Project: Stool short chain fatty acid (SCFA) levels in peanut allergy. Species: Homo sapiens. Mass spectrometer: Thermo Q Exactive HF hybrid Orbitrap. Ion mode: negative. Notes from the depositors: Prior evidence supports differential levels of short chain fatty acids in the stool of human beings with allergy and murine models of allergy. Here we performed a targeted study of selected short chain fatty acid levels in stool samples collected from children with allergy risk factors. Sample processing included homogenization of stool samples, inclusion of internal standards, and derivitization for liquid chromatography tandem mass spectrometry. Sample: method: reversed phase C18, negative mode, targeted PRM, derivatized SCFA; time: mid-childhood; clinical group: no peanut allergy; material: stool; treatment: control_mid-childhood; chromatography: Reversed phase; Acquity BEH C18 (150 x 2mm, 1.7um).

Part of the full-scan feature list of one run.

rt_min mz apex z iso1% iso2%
9.67 211.0975 5.1e3 - - -
9.67 366.8880 4.9e3 - - -
9.67 231.9557 4.7e3 - - -
9.68 226.1106 8.1e3 - - -
9.68 237.0770 4.8e3 - - -
9.68 355.8559 4.9e3 - - -
9.69 226.9276 4.5e3 - - -
9.69 174.9153 1.9e4 - - -
9.69 235.8627 1.2e4 - - -
9.69 476.1102 1.1e4 - - -
9.69 180.9303 9.1e3 - - -
9.69 381.0889 7.1e3 - - -
9.69 336.1573 5.9e3 - - -
9.69 342.8735 5.8e3 - - -
9.69 388.8795 5.3e3 - - -
9.69 173.9441 5.3e3 - - -
9.69 198.9224 5.1e3 - - -
9.70 222.9837 5.4e3 - - -
9.70 218.9703 5.3e3 - - -
9.70 207.8785 4.6e3 - - -
9.70 315.0743 9.9e3 - - -
9.71 256.9375 5.6e3 - - -
9.71 402.1477 4.9e3 - - -
9.71 308.9077 4.7e3 - - -
9.71 363.8894 4.7e3 - - -
9.71 199.9361 6.7e3 - - -
9.71 284.9325 5.3e3 - - -
9.71 326.8550 4.8e3 - - -
9.72 192.9708 4.8e3 - - -
9.72 310.8627 4.6e3 - - -
9.73 431.2295 7.8e3 - - -
9.73 354.8977 5.1e3 - - -
9.73 339.9119 8.6e3 - - -
9.73 375.8445 5.8e3 - - -
9.74 280.9387 5.1e3 - - -
9.75 156.8946 5.3e3 - - -
9.75 345.0959 5.9e3 - - -
9.75 164.8969 5.7e3 - - -
9.75 327.1642 5.4e3 - - -
9.75 210.9298 5.3e3 - - -
9.75 255.0375 5.0e3 - - -
9.75 171.0195 4.8e3 - - -
9.76 180.9304 8.5e3 - - -
9.76 450.2257 7.5e3 - - -
9.76 489.8304 5.6e3 - - -
9.78 445.8323 5.2e3 - - -
9.78 191.9310 4.7e3 - - -
9.79 285.0482 6.8e3 - - -
9.79 199.0021 5.0e3 - - -
9.79 456.8797 4.8e3 - - -
9.79 237.9078 4.8e3 - - -
9.79 287.9132 4.8e3 - - -
9.80 481.3183 5.9e3 - - -
9.80 176.8836 5.1e3 - - -
9.81 278.9715 5.2e3 - - -
9.81 177.9517 4.8e3 - - -
9.81 229.9011 6.0e3 - - -
9.81 226.8999 5.2e3 - - -
9.82 215.1288 7.7e3 - - -
9.82 400.9101 7.2e3 - - -
9.82 274.9608 5.3e3 - - -
9.82 169.0501 4.8e3 - - -
9.82 453.1637 1.1e4 - - -
9.82 194.9664 4.5e3 - - -
9.83 220.9129 4.8e3 - - -
9.84 327.1642 5.7e3 - - -
9.84 185.0064 5.6e3 - - -
9.84 348.8599 4.9e3 - - -
9.85 199.0022 5.1e3 - - -
9.86 339.9125 9.3e3 - - -
9.86 384.0823 6.8e3 - - -
9.86 420.8605 4.6e3 - - -
9.86 301.9348 6.0e3 - - -
9.87 174.9158 1.0e4 - - -
9.87 235.8639 7.1e3 - - -
9.87 410.8788 5.6e3 - - -
9.87 207.9842 5.3e3 - - -
9.87 211.0974 5.2e3 - - -
9.87 180.9308 5.0e3 - - -
9.87 338.0766 2.4e4 1 21 -
9.87 271.0863 1.1e4 - - -
9.87 284.9324 7.0e3 - - -
9.87 482.9995 6.2e3 - - -
9.88 366.9797 2.1e4 - - -
9.88 368.9777 1.5e4 - - -
9.88 181.0157 9.8e3 - - -
9.88 462.8800 5.7e3 - - -
9.88 272.9547 5.3e3 - - -
9.88 261.9146 4.8e3 - - -
9.89 339.9112 8.1e3 - - -
9.89 239.0150 5.5e3 - - -
9.89 466.8749 4.8e3 - - -
9.89 340.2039 4.6e3 - - -
9.89 289.8908 5.5e3 - - -
9.89 364.8785 5.2e3 - - -
9.90 174.9965 2.1e4 - - -
9.90 235.9904 1.4e4 - - -
9.90 249.9195 5.8e3 - - -
9.90 271.9023 5.5e3 - - -
9.90 243.0107 5.9e3 - - -
9.91 275.9066 5.7e3 - - -
9.91 247.9627 4.9e3 - - -
9.91 171.0195 4.5e3 - - -
9.91 431.2296 7.2e3 - - -
9.91 365.8898 6.9e3 - - -
9.92 439.2823 5.3e3 - - -
9.92 242.8752 8.9e3 - - -
9.93 164.8968 6.2e3 - - -
9.93 354.8966 5.9e3 - - -
9.93 308.1258 6.0e3 - - -
9.93 363.8765 5.6e3 - - -
9.93 166.0140 5.2e3 - - -
9.94 323.9388 5.9e3 - - -
9.94 212.0200 5.7e3 - - -
9.94 182.8962 4.5e3 - - -
9.95 301.1563 1.2e4 - - -
9.95 191.9299 5.0e3 - - -
9.95 348.8599 5.6e3 - - -
9.95 241.1448 5.4e3 - - -
9.95 311.8341 5.1e3 - - -
9.96 248.8873 5.1e3 - - -
9.96 374.1366 1.7e4 - - -
9.97 225.9157 5.9e3 - - -
9.97 411.8556 5.8e3 - - -
9.97 295.8823 5.4e3 - - -
9.97 331.0803 1.3e4 - - -
9.97 364.1079 9.2e3 - - -
9.97 164.8969 5.6e3 - - -
9.97 355.8559 5.2e3 - - -
9.97 207.8775 5.1e3 - - -
9.97 280.9387 4.9e3 - - -
9.98 215.0098 1.9e4 - - -
9.98 251.1267 1.6e4 - - -
9.98 391.1269 1.4e4 - - -
9.98 235.8615 1.3e4 - - -
9.98 180.9292 9.7e3 - - -
9.98 232.9982 5.2e3 - - -
9.98 171.0195 4.7e3 - - -
9.98 174.9141 2.1e4 - - -
9.98 190.9483 1.6e4 - - -
9.98 342.8736 4.8e3 - - -
9.98 230.1480 1.2e4 - - -
9.98 355.8622 4.6e3 - - -
9.99 404.8441 4.5e3 - - -
9.99 339.9124 9.0e3 - - -
9.99 311.8525 5.4e3 - - -
10.00 199.8990 7.0e3 - - -
10.00 256.0215 4.8e3 - - -
10.00 386.8632 5.6e3 - - -
10.00 316.8879 4.7e3 - - -
10.01 190.9483 1.7e4 - - -
10.01 394.9767 5.9e3 - - -
10.02 256.9395 8.5e3 - - -
10.03 443.1695 6.7e3 - - -
10.04 220.9129 4.6e3 - - -
10.04 190.9484 2.0e4 - - -
10.05 258.9365 6.8e3 - - -
10.05 235.9909 1.2e4 - - -
10.05 192.9453 5.3e3 - - -
10.05 445.8324 4.7e3 - - -
10.06 256.1022 7.1e3 - - -
10.07 382.9124 4.7e3 - - -
10.07 484.2213 2.0e4 1 30 -
10.07 438.2157 1.4e4 - - -
10.07 242.8756 7.1e3 - - -
10.07 339.9091 5.2e3 - - -
10.07 416.8477 4.6e3 - - -
10.08 215.9302 2.3e4 - - -
10.08 246.0733 5.3e3 - - -
10.08 217.9281 2.0e4 - - -
10.08 190.9486 1.6e4 - - -
10.08 393.0811 6.6e3 - - -
10.08 239.1290 5.1e3 - - -
10.08 489.8306 4.9e3 - - -
10.08 305.2162 4.9e3 - - -
10.08 355.1593 4.9e3 - - -
10.08 183.9128 4.8e3 - - -
10.09 340.8243 2.4e4 - - -
10.09 305.1189 2.1e4 1 26 -
10.09 351.1245 1.4e4 - - -
10.09 267.8872 5.7e3 - - -
10.09 338.8263 1.3e4 - - -
10.09 342.8219 1.1e4 - - -
10.09 227.0423 8.6e3 - - -
10.09 352.8728 6.1e3 - - -
10.09 363.8893 5.2e3 - - -
10.09 156.8947 5.1e3 - - -
10.09 154.0139 4.7e3 - - -
10.09 262.8516 4.6e3 - - -
10.09 239.0150 4.6e3 - - -
10.10 365.8899 7.2e3 - - -
10.10 466.8749 4.8e3 - - -
10.10 165.0430 1.4e4 - - -
10.10 290.8740 6.1e3 - - -
10.10 364.8786 5.1e3 - - -
10.11 174.9153 1.8e4 - - -
10.11 180.9304 9.2e3 - - -
10.11 366.8881 6.2e3 - - -
10.11 222.8859 5.8e3 - - -
10.11 433.8376 5.4e3 - - -
10.11 324.9432 4.9e3 - - -
10.12 190.9484 9.7e3 - - -
10.12 349.0344 8.7e3 - - -
10.12 365.9502 6.4e3 - - -
10.12 220.9129 5.4e3 - - -
10.12 363.9822 5.1e3 - - -
10.12 363.9532 2.0e4 - - -
10.12 332.0442 7.3e3 - - -
10.12 249.9051 5.8e3 - - -
10.13 482.2056 2.1e4 1 31 -
10.13 235.9905 1.4e4 - - -
10.13 181.0160 9.8e3 - - -
10.13 327.0523 8.5e3 - - -
10.13 339.9119 8.1e3 - - -
10.13 436.2000 7.0e3 - - -
10.13 214.8920 5.9e3 - - -
10.13 431.1330 5.4e3 - - -
10.14 275.9066 5.1e3 - - -
10.14 360.9751 4.9e3 - - -
10.14 174.9965 2.0e4 - - -
10.14 423.2875 7.9e3 - - -
10.14 168.9197 4.5e3 - - -
10.15 290.9497 5.1e3 - - -
10.15 323.9010 6.1e3 - - -
10.15 365.8898 5.9e3 - - -
10.16 215.0098 1.7e4 - - -
10.16 341.1974 4.9e3 - - -
10.17 301.0583 1.3e4 - - -
10.17 225.1497 4.6e3 - - -
10.18 169.0864 1.2e4 - - -
10.18 317.1089 7.3e3 - - -
10.18 256.1922 5.7e3 - - -
10.18 420.8605 5.0e3 - - -
10.18 401.8832 4.9e3 - - -
10.18 257.8195 4.7e3 - - -
10.18 165.0551 1.3e4 - - -
10.19 285.2077 5.0e3 - - -
10.19 443.0967 5.5e3 - - -
10.20 205.0869 1.0e4 - - -
10.22 339.9121 8.9e3 - - -
10.22 423.2875 8.6e3 - - -
10.22 489.8305 6.6e3 - - -
10.22 269.0533 4.8e3 - - -
10.22 482.2057 5.3e3 - - -
10.22 237.9077 4.6e3 - - -
10.23 174.9141 1.9e4 - - -
10.23 156.8947 4.9e3 - - -
10.23 207.9186 4.5e3 - - -
10.23 207.8775 5.2e3 - - -
10.23 354.8963 4.6e3 - - -
10.24 327.1642 7.2e3 - - -
10.24 272.9547 5.1e3 - - -
10.24 420.1576 1.5e4 1 25 -
10.24 283.9474 7.7e3 - - -
10.25 161.0350 1.5e4 - - -
10.25 338.1921 1.0e4 - - -
10.25 211.0975 4.9e3 - - -
10.25 248.8874 4.8e3 - - -
10.25 365.1411 2.5e4 - - -
10.25 274.9608 6.0e3 - - -
10.25 358.8617 5.3e3 - - -
10.25 355.8620 5.2e3 - - -
10.25 429.1537 4.7e3 - - -
10.26 298.8879 6.0e3 - - -
10.26 252.8838 5.2e3 - - -
10.26 492.8067 4.7e3 - - -
10.26 187.8733 4.6e3 - - -
10.27 462.8801 5.3e3 - - -
10.27 219.9312 5.2e3 - - -
10.28 318.0928 1.9e4 - - -
10.28 217.9628 1.0e4 - - -
10.28 228.9637 5.7e3 - - -
10.28 219.9598 5.4e3 - - -
10.28 381.0888 7.4e3 - - -
10.28 247.8869 5.5e3 - - -
10.29 276.0995 8.4e3 - - -
10.29 315.0742 7.0e3 - - -
10.29 433.1288 6.4e3 - - -
10.29 278.9715 5.3e3 - - -
10.29 288.9151 4.7e3 - - -
10.29 308.1258 1.2e4 - - -
10.29 235.8638 8.0e3 - - -
10.29 243.0111 5.7e3 - - -
10.29 290.9496 5.0e3 - - -
10.30 181.0160 9.3e3 - - -
10.30 191.9306 5.0e3 - - -
10.30 249.9052 4.6e3 - - -
10.30 339.9118 8.3e3 - - -
10.31 299.1493 1.1e4 - - -
10.32 174.9968 2.0e4 - - -
10.32 235.9908 1.3e4 - - -
10.32 323.1156 6.8e3 - - -
10.32 326.8550 4.8e3 - - -
10.32 401.8831 5.0e3 - - -
10.33 316.8879 5.4e3 - - -
10.33 445.8324 5.3e3 - - -
10.33 355.8559 6.1e3 - - -
10.33 241.1448 5.5e3 - - -
10.33 222.9837 4.7e3 - - -
10.33 410.8611 4.7e3 - - -
10.34 177.9517 4.8e3 - - -
10.34 301.9348 5.5e3 - - -
10.34 386.1730 5.1e3 - - -
10.35 327.2183 1.3e4 - - -
10.36 329.2340 8.3e3 - - -
10.36 289.8908 5.0e3 - - -
10.36 339.9120 8.9e3 - - -
10.36 222.8859 5.7e3 - - -
10.36 200.9330 5.3e3 - - -
10.37 242.8750 8.8e3 - - -
10.37 261.1893 6.6e3 - - -
10.37 199.1337 8.7e3 - - -
10.37 327.8974 6.7e3 - - -
10.38 173.1179 1.6e4 - - -
10.38 188.9512 7.7e3 - - -
10.38 285.2077 4.6e3 - - -
10.39 174.9139 1.9e4 - - -
10.39 379.0805 1.4e4 - - -
10.39 486.2370 1.4e4 - - -
10.39 437.2766 6.0e3 - - -
10.39 366.1445 5.7e3 - - -
10.39 287.9133 4.7e3 - - -
10.39 385.8808 4.6e3 - - -
10.39 184.8950 4.6e3 - - -
10.39 440.2313 8.9e3 - - -
10.39 196.9465 6.7e3 - - -
10.40 295.8823 5.1e3 - - -
10.41 217.1445 9.3e3 - - -
10.41 311.8341 5.6e3 - - -
10.41 185.0064 5.1e3 - - -
10.41 235.9907 1.3e4 - - -
10.41 207.9843 4.8e3 - - -
10.42 174.9967 1.9e4 - - -
10.42 420.1688 1.3e4 - - -
10.42 352.8728 6.4e3 - - -
10.42 181.0160 9.5e3 - - -
10.43 327.2183 1.3e4 - - -
10.43 391.8977 4.9e3 - - -
10.43 221.0819 7.9e3 - - -
10.43 415.8674 5.1e3 - - -
10.43 363.8895 4.7e3 - - -
10.44 310.8627 5.3e3 - - -
10.44 272.9547 5.0e3 - - -
10.44 309.8706 4.6e3 - - -
10.45 397.1170 6.4e3 - - -
10.45 484.2213 1.6e4 - - -
10.46 167.8361 5.3e3 - - -
10.47 235.8620 1.2e4 - - -
10.47 447.1280 1.1e4 - - -
10.47 288.9151 4.6e3 - - -
10.47 174.9145 1.9e4 - - -
10.47 180.9293 8.7e3 - - -
10.47 311.8524 6.0e3 - - -
10.48 277.1847 2.5e4 1 24 -
10.48 242.1764 5.3e3 - - -
10.48 210.9297 4.5e3 - - -
10.49 325.1487 8.4e3 - - -
10.49 249.9052 5.1e3 - - -
10.50 212.0200 5.8e3 - - -
10.50 157.0863 5.1e3 - - -
10.51 365.8899 6.6e3 - - -
10.51 339.9124 8.0e3 - - -
10.51 329.2341 8.4e3 - - -
10.51 232.9447 6.6e3 - - -
10.52 247.9628 5.0e3 - - -
10.52 211.0975 4.8e3 - - -
10.52 313.1486 9.7e3 - - -
10.52 196.9466 7.7e3 - - -
10.52 261.1893 6.7e3 - - -
10.52 280.8989 5.2e3 - - -
10.53 327.1916 5.0e3 - - -
10.53 214.9486 5.5e3 - - -
10.54 174.9966 1.9e4 - - -
10.54 181.0158 9.0e3 - - -
10.54 243.0110 4.9e3 - - -
10.56 334.9120 4.8e3 - - -
10.57 457.1853 1.3e4 - - -
10.57 320.8716 5.1e3 - - -
10.57 478.8663 5.5e3 - - -
10.57 187.1336 4.9e3 - - -
10.57 177.9517 4.5e3 - - -
10.57 339.9118 9.3e3 - - -
10.57 372.1764 5.3e3 - - -
10.58 496.3221 1.1e4 - - -
10.58 410.8613 5.1e3 - - -
10.58 191.9312 4.8e3 - - -
10.58 346.1778 4.9e3 - - -
10.58 183.9127 4.8e3 - - -
10.58 256.8467 4.8e3 - - -
10.59 283.1015 1.6e4 - - -
10.59 339.9123 9.5e3 - - -
10.59 360.9750 5.4e3 - - -
10.59 312.8592 5.0e3 - - -
10.59 239.0150 4.6e3 - - -
10.60 174.9143 1.9e4 - - -
10.60 270.0890 1.6e4 - - -
10.60 222.8859 5.7e3 - - -
10.60 207.8778 4.7e3 - - -
10.60 351.1245 1.5e4 - - -
10.60 267.8873 4.8e3 - - -
